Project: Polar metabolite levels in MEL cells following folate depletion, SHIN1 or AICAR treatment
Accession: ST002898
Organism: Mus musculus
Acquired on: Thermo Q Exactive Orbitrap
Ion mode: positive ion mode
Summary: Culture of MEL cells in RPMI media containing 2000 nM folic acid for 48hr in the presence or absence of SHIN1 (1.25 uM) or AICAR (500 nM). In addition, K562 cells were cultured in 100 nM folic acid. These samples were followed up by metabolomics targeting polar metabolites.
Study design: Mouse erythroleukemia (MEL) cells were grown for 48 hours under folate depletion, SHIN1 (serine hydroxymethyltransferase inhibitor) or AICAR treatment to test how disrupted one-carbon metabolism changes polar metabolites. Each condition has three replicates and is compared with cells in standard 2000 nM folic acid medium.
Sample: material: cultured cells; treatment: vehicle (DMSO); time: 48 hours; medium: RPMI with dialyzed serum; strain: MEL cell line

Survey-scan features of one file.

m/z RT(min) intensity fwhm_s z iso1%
320.098 9.65 2.6e5 23 - -
384.115 9.67 1.1e6 10 1 18
338.120 9.67 4.1e5 8 - -
110.057 9.69 1.6e6 16 - -
179.049 9.69 1.0e6 14 - -
228.090 9.69 6.1e5 39 - -
246.565 9.69 5.9e5 9 - -
615.175 9.69 5.4e5 9 - -
519.180 9.69 5.0e5 9 1 16
391.183 9.69 4.9e5 7 1 16
233.059 9.69 4.6e5 11 - -
169.097 9.69 4.3e5 20 - -
79.043 9.69 3.1e5 14 - -
320.061 9.69 2.6e5 10 - -
304.118 9.69 2.6e5 7 - -
320.037 9.69 2.5e5 8 - -
162.022 9.69 2.4e5 9 - -
82.014 9.69 2.4e5 18 - -
144.077 9.69 2.4e5 21 - -
250.094 9.73 1.9e6 11 1 11
346.047 9.73 1.8e6 9 1 10
148.054 9.73 1.8e6 9 - -
136.062 9.73 9.2e5 11 - -
238.045 9.73 9.2e5 9 - -
492.122 9.73 6.5e5 11 1 17
198.053 9.73 6.1e5 11 - -
129.139 9.73 5.9e5 34 - -
192.025 9.73 5.5e5 11 - -
315.154 9.73 4.8e5 10 - -
245.234 9.73 4.4e5 41 - -
234.077 9.73 3.9e5 14 - -
523.148 9.73 3.0e5 8 - -
545.131 9.73 2.6e5 7 - -
337.088 9.73 2.6e5 12 - -
170.042 9.77 1.7e6 11 - -
259.114 9.77 5.0e5 6 - -
131.047 9.77 4.2e5 11 - -
148.047 9.77 3.1e5 11 - -
388.195 9.77 2.4e5 10 - -
425.045 9.78 1.2e6 14 - -
